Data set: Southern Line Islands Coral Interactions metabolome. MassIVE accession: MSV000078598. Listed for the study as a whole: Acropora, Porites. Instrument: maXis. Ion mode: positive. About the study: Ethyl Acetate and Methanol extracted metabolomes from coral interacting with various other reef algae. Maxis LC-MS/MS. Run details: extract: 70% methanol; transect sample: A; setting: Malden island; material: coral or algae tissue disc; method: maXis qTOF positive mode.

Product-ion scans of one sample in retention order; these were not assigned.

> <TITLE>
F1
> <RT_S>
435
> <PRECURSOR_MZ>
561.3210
Peak m/z | Int. %
241.987 | 3
277.179 | 4
284.332 | 9
285.145 | 61
286.149 | 9
286.308 | 8
288.932 | 4
289.148 | 3
297.178 | 4
299.161 | 100
299.206 | 3
300.166 | 17
301.136 | 4
301.172 | 4
302.250 | 3
303.233 | 3
309.152 | 5
327.180 | 5
$$$$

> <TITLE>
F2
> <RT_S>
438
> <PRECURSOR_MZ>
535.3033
Peak m/z | Int. %
104.106 | 21
154.124 | 21
162.138 | 19
173.020 | 20
258.280 | 23
273.146 | 85
274.142 | 29
274.151 | 25
284.334 | 29
285.146 | 100
286.149 | 33
286.312 | 51
296.077 | 23
447.286 | 28
448.286 | 28
473.302 | 23
474.304 | 55
533.357 | 20
$$$$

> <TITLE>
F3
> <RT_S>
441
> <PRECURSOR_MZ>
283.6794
Peak m/z | Int. %
91.056 | 42
104.112 | 45
105.070 | 66
107.082 | 46
117.067 | 46
129.073 | 46
145.108 | 47
156.090 | 41
158.041 | 56
159.083 | 48
159.114 | 100
163.087 | 43
165.084 | 40
173.081 | 78
185.988 | 42
251.109 | 42
277.186 | 48
281.134 | 41
$$$$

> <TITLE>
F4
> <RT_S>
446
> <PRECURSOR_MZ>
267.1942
Peak m/z | Int. %
95.087 | 24
99.028 | 47
106.075 | 30
110.020 | 24
116.931 | 32
128.059 | 24
148.899 | 24
154.956 | 24
157.984 | 51
162.209 | 34
165.055 | 27
167.037 | 32
169.990 | 29
170.991 | 100
188.152 | 30
224.013 | 37
230.992 | 33
251.098 | 24
$$$$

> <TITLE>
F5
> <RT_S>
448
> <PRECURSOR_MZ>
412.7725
Peak m/z | Int. %
133.104 | 25
169.104 | 26
220.107 | 26
262.142 | 26
273.111 | 26
275.171 | 38
281.099 | 30
284.174 | 53
292.677 | 50
295.689 | 29
296.690 | 24
299.159 | 100
326.082 | 24
336.044 | 32
371.159 | 30
394.244 | 26
402.783 | 29
410.215 | 35
$$$$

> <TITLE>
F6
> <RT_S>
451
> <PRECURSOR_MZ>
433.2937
Peak m/z | Int. %
82.992 | 57
105.070 | 62
125.019 | 51
149.059 | 70
199.045 | 49
211.066 | 62
214.011 | 55
226.900 | 45
240.092 | 47
246.072 | 47
258.111 | 60
261.022 | 54
293.112 | 46
310.863 | 58
327.172 | 48
365.227 | 46
365.296 | 51
433.292 | 100
$$$$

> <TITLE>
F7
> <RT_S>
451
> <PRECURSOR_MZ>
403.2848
Peak m/z | Int. %
111.119 | 37
113.062 | 44
119.081 | 64
121.104 | 41
130.154 | 39
136.857 | 44
147.064 | 38
159.115 | 41
171.116 | 37
183.116 | 58
184.079 | 39
186.999 | 45
220.104 | 37
249.116 | 42
277.149 | 39
357.238 | 72
401.223 | 55
403.284 | 100
$$$$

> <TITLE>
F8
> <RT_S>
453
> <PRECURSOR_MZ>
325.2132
Peak m/z | Int. %
107.086 | 35
119.084 | 72
121.114 | 34
130.977 | 35
135.084 | 34
151.093 | 42
156.031 | 35
165.060 | 34
176.998 | 37
184.106 | 34
197.048 | 36
211.075 | 39
226.846 | 34
235.159 | 38
256.123 | 38
280.169 | 40
317.106 | 38
323.355 | 100
$$$$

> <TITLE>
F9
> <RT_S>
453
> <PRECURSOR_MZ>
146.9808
Peak m/z | Int. %
95.062 | 46
115.053 | 31
119.065 | 10
121.966 | 41
129.069 | 58
133.076 | 100
$$$$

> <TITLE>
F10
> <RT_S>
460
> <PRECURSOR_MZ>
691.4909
Peak m/z | Int. %
182.885 | 6
262.171 | 7
305.159 | 6
317.176 | 7
325.180 | 6
326.017 | 7
347.190 | 10
355.226 | 11
356.227 | 10
357.239 | 100
358.239 | 29
359.248 | 13
361.273 | 10
371.150 | 6
377.179 | 8
379.277 | 7
409.191 | 6
505.719 | 7
$$$$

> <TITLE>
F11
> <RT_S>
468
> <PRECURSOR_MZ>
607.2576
Peak m/z | Int. %
177.094 | 15
268.060 | 14
291.193 | 19
307.134 | 17
319.226 | 15
323.192 | 15
325.175 | 21
331.237 | 20
333.282 | 14
338.197 | 15
352.190 | 15
406.294 | 15
447.294 | 15
547.249 | 16
566.338 | 16
579.256 | 29
605.254 | 15
607.256 | 100
$$$$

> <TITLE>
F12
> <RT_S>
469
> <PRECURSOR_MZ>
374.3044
Peak m/z | Int. %
107.089 | 100
139.117 | 97
151.073 | 68
158.106 | 65
163.082 | 80
171.030 | 70
174.983 | 68
179.144 | 83
192.968 | 72
193.051 | 67
248.102 | 73
261.100 | 72
280.839 | 75
287.132 | 67
317.172 | 78
319.218 | 70
327.179 | 73
353.180 | 87
$$$$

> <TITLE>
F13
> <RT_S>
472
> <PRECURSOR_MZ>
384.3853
Peak m/z | Int. %
98.961 | 44
100.099 | 49
121.061 | 57
121.098 | 44
123.121 | 50
127.075 | 48
139.080 | 46
142.122 | 45
165.134 | 48
189.161 | 41
219.116 | 43
234.031 | 44
234.119 | 42
267.161 | 50
282.326 | 100
283.105 | 45
299.232 | 42
313.205 | 54
$$$$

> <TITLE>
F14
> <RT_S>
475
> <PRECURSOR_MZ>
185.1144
Peak m/z | Int. %
97.964 | 52
97.993 | 44
100.961 | 52
109.063 | 48
114.954 | 43
115.970 | 59
116.953 | 45
116.973 | 55
118.966 | 43
119.018 | 57
123.036 | 47
126.968 | 100
130.941 | 48
144.089 | 46
151.007 | 53
158.099 | 45
159.964 | 46
171.041 | 56
$$$$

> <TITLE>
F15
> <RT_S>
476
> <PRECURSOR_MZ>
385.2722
Peak m/z | Int. %
84.056 | 58
115.071 | 51
119.088 | 53
121.098 | 57
137.094 | 57
139.079 | 60
146.107 | 53
147.122 | 56
147.153 | 59
149.031 | 58
169.102 | 57
178.115 | 70
237.113 | 52
284.897 | 67
311.189 | 72
341.183 | 58
343.193 | 100
361.210 | 53
$$$$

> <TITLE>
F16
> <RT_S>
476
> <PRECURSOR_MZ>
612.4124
Peak m/z | Int. %
87.962 | 38
151.071 | 40
151.145 | 42
171.101 | 39
192.126 | 47
201.092 | 44
251.126 | 59
273.191 | 84
305.153 | 38
309.205 | 62
315.178 | 46
326.029 | 42
397.211 | 63
553.340 | 41
609.269 | 100
609.398 | 40
610.271 | 95
612.420 | 96
$$$$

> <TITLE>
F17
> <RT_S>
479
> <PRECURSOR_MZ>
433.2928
Peak m/z | Int. %
120.964 | 53
121.063 | 56
122.099 | 46
139.113 | 46
153.007 | 48
163.150 | 46
189.005 | 63
217.075 | 56
287.172 | 52
319.162 | 54
319.200 | 57
319.253 | 47
328.159 | 54
375.239 | 70
431.235 | 53
431.265 | 62
431.317 | 100
433.287 | 83
$$$$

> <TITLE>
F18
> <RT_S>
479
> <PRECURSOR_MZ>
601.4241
Peak m/z | Int. %
137.106 | 37
156.967 | 33
179.107 | 33
180.179 | 37
181.122 | 55
208.178 | 36
283.209 | 33
301.173 | 69
301.199 | 34
302.204 | 66
323.145 | 47
358.051 | 37
385.272 | 46
446.220 | 34
511.329 | 33
536.355 | 35
537.300 | 33
599.421 | 100
$$$$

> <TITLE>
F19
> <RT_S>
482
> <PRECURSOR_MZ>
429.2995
Peak m/z | Int. %
123.117 | 82
124.042 | 71
137.094 | 59
142.103 | 67
155.003 | 57
165.168 | 66
177.091 | 63
205.166 | 75
221.086 | 61
256.107 | 57
285.297 | 66
293.173 | 55
299.147 | 55
343.187 | 62
355.173 | 58
401.264 | 58
427.287 | 55
427.321 | 100
$$$$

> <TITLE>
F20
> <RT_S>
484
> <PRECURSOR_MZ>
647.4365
Peak m/z | Int. %
151.091 | 6
177.162 | 6
201.132 | 6
283.199 | 6
287.155 | 6
312.205 | 8
313.247 | 7
327.218 | 10
337.189 | 6
343.195 | 100
344.196 | 19
345.233 | 9
347.231 | 6
361.205 | 24
362.205 | 8
363.279 | 8
427.309 | 9
647.441 | 12
$$$$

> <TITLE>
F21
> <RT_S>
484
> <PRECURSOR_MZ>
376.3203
Peak m/z | Int. %
125.021 | 51
149.132 | 56
157.014 | 55
165.019 | 51
167.076 | 63
172.133 | 71
183.103 | 60
187.105 | 60
195.003 | 51
207.060 | 51
221.115 | 60
263.140 | 51
271.096 | 52
290.222 | 54
333.201 | 84
334.171 | 61
369.190 | 51
374.377 | 100
$$$$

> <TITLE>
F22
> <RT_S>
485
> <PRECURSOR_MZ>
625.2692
Peak m/z | Int. %
165.088 | 26
191.134 | 26
237.076 | 28
297.143 | 27
325.206 | 37
330.149 | 32
341.164 | 28
343.193 | 66
349.208 | 47
369.198 | 26
389.254 | 26
404.234 | 33
414.240 | 31
538.260 | 55
566.248 | 28
567.242 | 42
591.394 | 26
625.266 | 100
$$$$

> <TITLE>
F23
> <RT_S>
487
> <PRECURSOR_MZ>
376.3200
Peak m/z | Int. %
105.081 | 32
109.085 | 33
121.087 | 39
122.070 | 39
125.017 | 30
134.098 | 35
139.007 | 35
140.983 | 31
193.084 | 31
203.087 | 32
207.131 | 53
209.115 | 32
232.134 | 35
233.121 | 38
311.084 | 36
319.122 | 32
359.268 | 32
374.379 | 100
$$$$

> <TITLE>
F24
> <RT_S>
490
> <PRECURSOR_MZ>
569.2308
Peak m/z | Int. %
120.982 | 83
146.088 | 82
156.083 | 88
179.139 | 68
211.089 | 68
237.067 | 68
263.115 | 87
271.105 | 75
287.192 | 72
343.181 | 70
343.222 | 90
375.118 | 83
393.234 | 97
403.311 | 68
403.654 | 100
405.223 | 68
423.163 | 70
477.257 | 87
$$$$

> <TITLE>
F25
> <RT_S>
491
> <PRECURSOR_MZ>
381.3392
Peak m/z | Int. %
98.983 | 100
121.105 | 36
123.044 | 38
123.082 | 38
123.116 | 57
137.093 | 35
138.099 | 38
138.135 | 33
151.142 | 34
155.013 | 40
155.109 | 32
197.054 | 33
200.150 | 33
214.017 | 35
249.112 | 35
250.185 | 38
263.191 | 33
363.335 | 34
$$$$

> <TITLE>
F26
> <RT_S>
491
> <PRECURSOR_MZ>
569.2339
Peak m/z | Int. %
143.068 | 27
171.106 | 23
179.096 | 29
199.105 | 23
204.035 | 22
255.124 | 25
263.133 | 22
299.205 | 24
385.822 | 26
423.255 | 24
435.257 | 28
455.248 | 23
489.290 | 26
520.580 | 23
525.350 | 23
533.842 | 25
548.873 | 26
569.230 | 100
$$$$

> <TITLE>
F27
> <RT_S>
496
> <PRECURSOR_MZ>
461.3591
Peak m/z | Int. %
111.008 | 60
138.093 | 75
202.059 | 61
205.163 | 76
219.060 | 64
259.129 | 61
291.153 | 73
320.849 | 62
351.256 | 64
375.311 | 60
391.216 | 67
403.259 | 65
418.219 | 75
436.225 | 64
443.375 | 100
444.347 | 75
459.341 | 91
461.362 | 64
$$$$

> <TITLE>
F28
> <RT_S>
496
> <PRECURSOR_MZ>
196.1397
Peak m/z | Int. %
109.066 | 44
110.012 | 43
110.106 | 36
112.990 | 41
121.026 | 35
131.001 | 100
136.920 | 34
138.953 | 35
149.018 | 42
149.055 | 28
153.108 | 36
154.934 | 33
155.040 | 28
156.964 | 41
166.955 | 33
178.131 | 47
192.068 | 29
193.013 | 32
$$$$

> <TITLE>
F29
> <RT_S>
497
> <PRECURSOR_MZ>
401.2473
Peak m/z | Int. %
143.979 | 61
147.116 | 52
156.136 | 57
178.011 | 52
203.181 | 52
245.099 | 69
251.190 | 45
286.302 | 55
299.228 | 79
300.270 | 45
301.233 | 47
317.224 | 100
318.173 | 47
323.217 | 45
331.214 | 46
355.242 | 63
380.279 | 49
391.283 | 60
$$$$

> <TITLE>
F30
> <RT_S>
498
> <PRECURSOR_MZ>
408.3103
Peak m/z | Int. %
99.056 | 32
113.003 | 31
145.103 | 33
147.076 | 34
150.090 | 56
153.017 | 32
161.128 | 32
164.105 | 56
189.054 | 34
189.131 | 32
192.131 | 56
206.148 | 48
235.104 | 32
250.179 | 100
251.184 | 32
311.197 | 35
345.294 | 32
375.226 | 32
$$$$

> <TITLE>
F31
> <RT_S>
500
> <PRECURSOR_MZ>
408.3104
Peak m/z | Int. %
113.002 | 64
122.060 | 53
123.116 | 28
136.072 | 54
178.116 | 50
179.075 | 34
206.151 | 36
213.025 | 28
221.169 | 43
239.125 | 28
250.176 | 100
251.180 | 37
266.172 | 53
267.181 | 28
284.054 | 26
300.190 | 26
351.177 | 30
406.239 | 26
$$$$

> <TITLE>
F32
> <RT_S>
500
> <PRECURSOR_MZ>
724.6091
Peak m/z | Int. %
150.858 | 12
192.142 | 11
206.149 | 11
209.087 | 14
220.166 | 19
221.174 | 38
227.185 | 14
236.191 | 14
250.178 | 100
251.178 | 16
266.172 | 42
279.094 | 12
339.152 | 11
361.176 | 11
362.303 | 22
372.448 | 11
408.311 | 15
413.198 | 18
$$$$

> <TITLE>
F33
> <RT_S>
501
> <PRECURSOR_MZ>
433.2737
Peak m/z | Int. %
163.072 | 65
165.083 | 49
182.089 | 56
184.079 | 52
217.120 | 53
224.234 | 51
239.094 | 57
243.077 | 58
265.093 | 53
294.878 | 52
299.232 | 73
320.232 | 54
351.226 | 56
361.233 | 52
361.279 | 58
373.265 | 91
431.300 | 60
433.279 | 100
$$$$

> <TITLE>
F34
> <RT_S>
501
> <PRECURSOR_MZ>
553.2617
Peak m/z | Int. %
121.098 | 43
174.092 | 58
217.164 | 41
224.168 | 43
225.156 | 43
242.181 | 50
261.119 | 43
301.209 | 100
315.280 | 51
331.224 | 42
381.218 | 44
516.808 | 49
520.316 | 45
522.225 | 47
533.202 | 46
536.388 | 42
551.262 | 51
551.614 | 42
$$$$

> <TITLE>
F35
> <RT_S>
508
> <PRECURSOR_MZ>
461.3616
Peak m/z | Int. %
122.099 | 23
123.042 | 69
133.109 | 24
160.034 | 28
182.132 | 24
186.062 | 29
193.082 | 27
244.187 | 26
286.199 | 30
337.152 | 24
377.234 | 25
389.247 | 40
401.294 | 29
415.246 | 25
443.345 | 69
459.311 | 43
459.341 | 79
461.360 | 100
$$$$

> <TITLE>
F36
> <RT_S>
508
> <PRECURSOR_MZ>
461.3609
Peak m/z | Int. %
192.184 | 29
223.127 | 25
225.820 | 27
233.855 | 28
293.111 | 27
306.089 | 29
313.206 | 29
335.182 | 28
371.301 | 30
373.275 | 27
373.345 | 40
405.201 | 26
416.318 | 26
444.354 | 40
458.319 | 37
459.350 | 76
459.413 | 28
461.358 | 100
$$$$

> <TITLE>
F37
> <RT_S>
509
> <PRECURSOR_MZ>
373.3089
Peak m/z | Int. %
124.040 | 61
135.116 | 45
143.116 | 48
152.054 | 55
153.000 | 47
157.099 | 52
170.989 | 48
203.059 | 42
266.710 | 46
313.213 | 42
331.217 | 49
333.256 | 52
339.219 | 46
354.262 | 42
371.141 | 43
371.223 | 51
371.230 | 100
373.312 | 83
$$$$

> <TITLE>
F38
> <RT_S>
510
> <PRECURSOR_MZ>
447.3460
Peak m/z | Int. %
107.968 | 29
127.073 | 30
139.108 | 31
151.149 | 35
217.197 | 30
221.109 | 40
234.878 | 34
236.133 | 31
275.132 | 37
333.234 | 40
350.302 | 30
377.192 | 36
377.248 | 52
378.262 | 30
385.177 | 34
389.356 | 30
445.325 | 100
445.372 | 70
$$$$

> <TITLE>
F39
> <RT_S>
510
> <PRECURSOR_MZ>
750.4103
Peak m/z | Int. %
115.073 | 26
123.082 | 25
245.136 | 24
259.164 | 24
354.321 | 29
355.259 | 27
363.222 | 32
371.228 | 48
372.244 | 56
393.195 | 24
417.297 | 30
420.265 | 25
423.223 | 88
553.256 | 28
621.398 | 24
709.382 | 100
710.382 | 89
711.382 | 75
$$$$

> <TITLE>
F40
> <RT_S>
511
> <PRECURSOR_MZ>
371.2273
Peak m/z | Int. %
93.068 | 17
126.110 | 20
149.997 | 18
164.078 | 24
181.049 | 18
189.079 | 19
194.055 | 17
199.063 | 21
205.163 | 18
210.122 | 18
218.086 | 17
251.109 | 17
283.139 | 18
291.305 | 19
313.202 | 19
340.224 | 18
340.250 | 19
371.223 | 100
$$$$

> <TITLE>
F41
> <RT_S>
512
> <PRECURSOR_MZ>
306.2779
Peak m/z | Int. %
107.086 | 50
110.104 | 36
120.916 | 48
145.101 | 42
159.109 | 37
161.088 | 38
173.119 | 41
181.070 | 54
189.049 | 38
226.071 | 41
227.092 | 100
227.131 | 44
228.125 | 38
251.153 | 55
273.158 | 36
283.163 | 44
299.178 | 38
304.291 | 46
$$$$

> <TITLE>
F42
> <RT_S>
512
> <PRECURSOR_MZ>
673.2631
Peak m/z | Int. %
122.106 | 31
151.147 | 32
163.110 | 34
237.124 | 34
243.174 | 36
289.112 | 35
289.143 | 43
291.231 | 37
293.157 | 39
293.179 | 61
317.131 | 50
375.322 | 54
401.301 | 35
442.416 | 31
670.470 | 52
671.281 | 38
671.450 | 32
673.268 | 100
$$$$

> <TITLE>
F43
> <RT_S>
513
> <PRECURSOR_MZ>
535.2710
Peak m/z | Int. %
111.065 | 5
119.086 | 8
195.098 | 5
235.130 | 7
310.334 | 5
395.313 | 5
401.120 | 5
423.225 | 5
447.223 | 6
460.285 | 5
465.299 | 6
473.431 | 5
491.375 | 5
508.279 | 7
533.265 | 5
533.330 | 6
533.442 | 5
535.269 | 100
$$$$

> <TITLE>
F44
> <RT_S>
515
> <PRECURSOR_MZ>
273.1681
Peak m/z | Int. %
103.861 | 28
109.106 | 33
115.007 | 38
115.041 | 34
118.922 | 27
124.007 | 29
124.990 | 27
125.064 | 44
136.936 | 38
154.934 | 27
163.151 | 40
165.990 | 25
172.949 | 38
190.964 | 100
206.162 | 28
209.113 | 31
226.148 | 36
227.161 | 32
$$$$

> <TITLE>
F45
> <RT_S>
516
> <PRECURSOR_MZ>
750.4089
Peak m/z | Int. %
123.117 | 20
181.121 | 16
199.104 | 19
228.113 | 17
239.223 | 16
351.722 | 19
365.197 | 16
368.189 | 17
393.218 | 18
397.318 | 17
401.375 | 16
469.360 | 16
497.278 | 17
662.742 | 17
709.373 | 100
710.385 | 53
711.380 | 65
712.382 | 17
$$$$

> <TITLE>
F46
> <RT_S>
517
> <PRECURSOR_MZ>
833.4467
Peak m/z | Int. %
137.129 | 34
231.144 | 40
329.274 | 47
338.236 | 36
365.211 | 37
368.734 | 36
405.295 | 35
408.233 | 33
430.906 | 37
430.936 | 34
435.331 | 39
467.240 | 38
608.421 | 35
775.405 | 38
830.723 | 56
831.435 | 83
831.508 | 53
833.437 | 100
$$$$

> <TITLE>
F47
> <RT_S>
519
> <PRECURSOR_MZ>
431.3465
Peak m/z | Int. %
135.125 | 25
174.949 | 27
193.084 | 25
205.117 | 27
205.160 | 27
226.954 | 24
236.130 | 27
244.142 | 23
289.256 | 27
291.260 | 28
301.177 | 28
305.194 | 23
364.873 | 31
375.176 | 26
402.268 | 24
429.320 | 27
429.358 | 23
431.350 | 100
$$$$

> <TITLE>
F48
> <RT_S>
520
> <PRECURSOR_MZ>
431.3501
Peak m/z | Int. %
97.101 | 39
123.082 | 43
157.017 | 44
160.071 | 41
175.070 | 44
177.059 | 44
193.049 | 51
205.084 | 56
256.017 | 40
278.118 | 47
319.161 | 51
331.198 | 51
347.250 | 39
352.260 | 44
366.264 | 49
372.291 | 74
429.258 | 61
431.349 | 100
$$$$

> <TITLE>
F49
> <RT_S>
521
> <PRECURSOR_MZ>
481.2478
Peak m/z | Int. %
107.095 | 14
123.117 | 11
152.147 | 10
163.156 | 10
167.141 | 10
197.118 | 11
221.124 | 12
239.122 | 11
244.887 | 10
282.322 | 10
351.147 | 10
373.286 | 10
432.036 | 13
461.338 | 10
464.534 | 10
479.270 | 36
479.323 | 11
481.248 | 100
$$$$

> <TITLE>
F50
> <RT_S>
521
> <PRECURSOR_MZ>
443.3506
Peak m/z | Int. %
95.081 | 22
119.083 | 22
123.043 | 24
135.056 | 45
151.105 | 22
156.013 | 21
173.135 | 25
237.147 | 24
240.922 | 23
249.147 | 22
317.105 | 22
372.267 | 30
375.222 | 43
376.330 | 21
377.284 | 26
383.179 | 23
441.282 | 24
443.348 | 100
$$$$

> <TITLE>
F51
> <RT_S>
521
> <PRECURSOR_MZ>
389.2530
Peak m/z | Int. %
95.083 | 39
121.028 | 22
121.098 | 21
122.097 | 24
140.959 | 21
167.079 | 21
177.091 | 25
179.140 | 38
187.882 | 22
192.071 | 21
259.199 | 22
277.142 | 21
326.107 | 23
331.214 | 36
333.226 | 33
347.164 | 21
363.165 | 20
389.254 | 100
$$$$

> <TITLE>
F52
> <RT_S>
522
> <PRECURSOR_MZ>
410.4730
Peak m/z | Int. %
97.101 | 5
109.062 | 8
109.109 | 6
113.001 | 6
121.076 | 6
126.110 | 6
133.100 | 6
149.136 | 6
156.095 | 6
173.984 | 5
181.091 | 6
220.152 | 5
242.288 | 6
270.317 | 11
325.202 | 6
329.253 | 5
341.238 | 9
410.472 | 100
$$$$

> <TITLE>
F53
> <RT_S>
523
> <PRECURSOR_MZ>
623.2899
Peak m/z | Int. %
158.123 | 14
179.147 | 15
215.125 | 20
225.093 | 14
325.181 | 16
332.292 | 26
423.236 | 21
505.241 | 14
533.373 | 18
545.251 | 72
563.307 | 18
573.263 | 28
605.275 | 72
606.290 | 28
621.259 | 17
621.346 | 20
621.411 | 20
623.285 | 100
$$$$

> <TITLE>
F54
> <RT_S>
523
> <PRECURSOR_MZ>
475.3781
Peak m/z | Int. %
123.117 | 11
177.130 | 11
205.000 | 10
237.184 | 10
256.272 | 13
261.129 | 10
295.108 | 11
357.220 | 10
357.246 | 12
375.250 | 12
396.339 | 10
401.211 | 16
408.226 | 10
413.336 | 11
439.232 | 11
472.381 | 10
473.290 | 16
473.396 | 100
$$$$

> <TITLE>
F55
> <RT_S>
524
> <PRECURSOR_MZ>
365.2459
Peak m/z | Int. %
97.101 | 39
109.100 | 81
120.086 | 40
141.087 | 48
149.025 | 100
151.154 | 42
158.963 | 36
179.069 | 37
181.046 | 38
187.062 | 40
207.952 | 36
226.964 | 36
253.153 | 49
256.262 | 68
257.115 | 39
268.142 | 41
306.225 | 40
363.272 | 44
$$$$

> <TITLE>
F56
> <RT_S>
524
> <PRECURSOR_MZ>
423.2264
Peak m/z | Int. %
98.985 | 40
113.069 | 24
119.085 | 23
123.122 | 21
152.983 | 19
161.126 | 18
179.083 | 19
180.110 | 19
185.045 | 20
195.112 | 18
218.116 | 21
237.080 | 25
237.141 | 24
253.166 | 19
295.188 | 18
401.870 | 18
421.226 | 38
423.229 | 100
$$$$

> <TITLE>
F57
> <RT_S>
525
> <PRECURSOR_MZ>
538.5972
Peak m/z | Int. %
124.093 | 18
141.056 | 18
153.054 | 22
239.119 | 20
251.027 | 18
256.264 | 24
265.142 | 18
293.129 | 18
301.192 | 19
313.262 | 18
427.202 | 19
441.433 | 19
495.264 | 19
497.300 | 24
536.330 | 20
536.611 | 62
536.659 | 29
538.590 | 100
$$$$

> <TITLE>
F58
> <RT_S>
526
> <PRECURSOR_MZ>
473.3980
Peak m/z | Int. %
109.021 | 12
123.097 | 12
222.176 | 13
256.263 | 13
260.116 | 14
267.109 | 13
291.149 | 12
305.092 | 16
308.111 | 18
335.213 | 12
361.162 | 23
401.226 | 15
415.299 | 13
417.233 | 24
417.327 | 12
471.281 | 21
471.366 | 17
473.395 | 100
$$$$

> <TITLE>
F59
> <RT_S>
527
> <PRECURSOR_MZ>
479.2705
Peak m/z | Int. %
104.106 | 14
109.102 | 19
153.054 | 15
164.087 | 14
184.074 | 15
193.079 | 15
197.107 | 17
255.295 | 14
275.105 | 14
278.174 | 14
279.157 | 14
289.138 | 14
377.137 | 14
451.233 | 18
461.343 | 16
477.284 | 16
477.336 | 15
479.267 | 100
$$$$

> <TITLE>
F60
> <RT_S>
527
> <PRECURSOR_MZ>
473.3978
Peak m/z | Int. %
116.051 | 42
135.079 | 22
137.027 | 26
158.071 | 22
207.091 | 31
263.047 | 22
264.044 | 31
294.189 | 30
322.319 | 26
361.154 | 37
362.163 | 57
371.703 | 25
405.171 | 36
419.188 | 24
471.189 | 25
471.301 | 37
471.380 | 28
473.393 | 100
$$$$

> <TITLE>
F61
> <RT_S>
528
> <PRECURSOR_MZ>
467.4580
Peak m/z | Int. %
131.089 | 37
172.118 | 34
181.155 | 38
199.043 | 36
208.170 | 43
215.093 | 35
235.159 | 37
239.210 | 60
280.299 | 61
335.185 | 55
406.447 | 45
412.315 | 37
432.409 | 48
449.447 | 100
450.447 | 80
451.452 | 67
465.314 | 41
467.454 | 46
$$$$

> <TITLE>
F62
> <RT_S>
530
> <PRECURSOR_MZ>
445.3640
Peak m/z | Int. %
101.089 | 7
111.044 | 7
127.037 | 10
137.060 | 8
165.199 | 7
177.001 | 8
206.116 | 7
263.117 | 7
305.198 | 8
318.007 | 8
353.760 | 7
380.136 | 10
391.339 | 9
401.236 | 7
403.236 | 7
406.223 | 7
443.341 | 21
445.366 | 100
$$$$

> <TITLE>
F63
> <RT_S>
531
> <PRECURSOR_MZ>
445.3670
Peak m/z | Int. %
107.086 | 7
111.008 | 5
119.078 | 6
125.097 | 7
157.121 | 5
183.065 | 5
233.088 | 8
261.129 | 5
261.180 | 6
267.165 | 6
319.174 | 6
355.206 | 5
387.207 | 7
387.295 | 6
389.304 | 5
399.244 | 6
443.300 | 8
445.366 | 100
$$$$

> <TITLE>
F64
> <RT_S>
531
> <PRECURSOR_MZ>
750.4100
Peak m/z | Int. %
123.080 | 7
163.143 | 7
177.123 | 8
179.067 | 7
205.046 | 7
206.168 | 8
277.178 | 7
321.177 | 7
337.133 | 7
344.917 | 7
416.776 | 8
443.355 | 7
709.376 | 100
710.383 | 60
711.381 | 50
712.381 | 21
712.470 | 8
747.972 | 7
$$$$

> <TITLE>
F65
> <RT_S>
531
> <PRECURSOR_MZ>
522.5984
Peak m/z | Int. %
107.088 | 11
159.117 | 12
165.055 | 12
226.951 | 11
237.106 | 12
279.151 | 11
301.164 | 13
319.158 | 12
319.190 | 12
329.209 | 15
346.268 | 12
351.260 | 14
467.297 | 12
476.332 | 17
495.008 | 12
519.398 | 12
520.437 | 15
522.595 | 100
$$$$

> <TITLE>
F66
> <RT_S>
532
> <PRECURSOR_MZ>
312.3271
Peak m/z | Int. %
110.100 | 18
129.072 | 14
130.065 | 14
141.070 | 15
153.071 | 17
154.065 | 40
166.997 | 14
184.066 | 15
186.183 | 15
187.094 | 17
191.071 | 15
193.121 | 15
193.165 | 17
195.106 | 15
211.135 | 16
261.142 | 15
310.318 | 15
312.325 | 100
$$$$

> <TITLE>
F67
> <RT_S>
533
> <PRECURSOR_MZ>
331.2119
Peak m/z | Int. %
91.055 | 22
109.098 | 23
126.092 | 25
159.008 | 20
159.111 | 25
173.095 | 30
173.130 | 27
174.063 | 21
176.083 | 27
181.107 | 27
188.056 | 24
197.118 | 26
199.057 | 25
237.101 | 22
270.287 | 19
306.318 | 23
326.819 | 19
331.209 | 100
$$$$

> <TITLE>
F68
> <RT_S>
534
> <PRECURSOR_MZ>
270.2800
Peak m/z | Int. %
91.055 | 88
107.088 | 63
109.099 | 77
110.093 | 60
112.078 | 60
123.075 | 70
126.033 | 60
136.931 | 82
139.108 | 80
150.106 | 63
155.035 | 90
159.973 | 68
166.069 | 95
178.141 | 100
199.143 | 68
224.111 | 77
228.970 | 57
252.276 | 53
$$$$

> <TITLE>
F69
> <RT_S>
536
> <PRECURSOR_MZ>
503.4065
Peak m/z | Int. %
123.051 | 25
161.095 | 25
203.135 | 25
221.121 | 25
291.228 | 35
306.119 | 32
310.189 | 25
389.324 | 25
415.390 | 26
416.387 | 34
417.351 | 33
443.358 | 25
446.344 | 34
485.389 | 44
485.427 | 25
501.395 | 63
501.435 | 25
503.400 | 100
$$$$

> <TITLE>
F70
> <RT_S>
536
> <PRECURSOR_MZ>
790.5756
Peak m/z | Int. %
121.063 | 29
127.122 | 35
158.968 | 29
184.073 | 47
195.058 | 29
286.929 | 32
307.119 | 32
323.223 | 29
352.192 | 29
427.340 | 30
470.429 | 44
482.518 | 30
526.312 | 32
727.541 | 35
731.503 | 100
732.508 | 31
788.553 | 30
790.578 | 56
$$$$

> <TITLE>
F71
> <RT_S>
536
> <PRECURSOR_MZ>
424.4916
Peak m/z | Int. %
64.045 | 13
109.103 | 18
119.007 | 10
121.065 | 10
121.101 | 10
123.084 | 11
141.061 | 10
159.116 | 11
192.184 | 11
193.023 | 10
196.127 | 11
208.052 | 13
214.251 | 16
228.277 | 11
380.417 | 11
390.212 | 10
422.319 | 12
424.488 | 100
$$$$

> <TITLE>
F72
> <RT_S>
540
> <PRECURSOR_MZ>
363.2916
Peak m/z | Int. %
119.090 | 17
123.084 | 46
123.115 | 16
157.022 | 19
163.153 | 17
165.127 | 20
166.134 | 18
179.142 | 100
188.111 | 18
195.086 | 19
219.210 | 18
251.121 | 16
291.166 | 17
303.160 | 18
303.191 | 17
321.280 | 18
361.273 | 31
363.297 | 17
$$$$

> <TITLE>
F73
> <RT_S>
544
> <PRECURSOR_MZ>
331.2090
Peak m/z | Int. %
99.078 | 15
110.058 | 21
125.028 | 13
166.085 | 17
166.863 | 14
183.022 | 10
191.178 | 14
203.122 | 27
220.122 | 12
220.220 | 14
249.836 | 12
258.111 | 12
273.158 | 16
277.183 | 13
281.047 | 20
291.068 | 13
323.228 | 18
331.209 | 100
$$$$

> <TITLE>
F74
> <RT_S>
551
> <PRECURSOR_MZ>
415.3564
Peak m/z | Int. %
139.108 | 82
165.165 | 73
170.963 | 84
171.114 | 80
201.166 | 95
233.149 | 87
244.128 | 80
253.194 | 75
263.091 | 95
263.207 | 80
312.294 | 84
347.105 | 71
351.144 | 71
359.235 | 76
361.075 | 78
399.193 | 82
413.293 | 85
415.355 | 100
$$$$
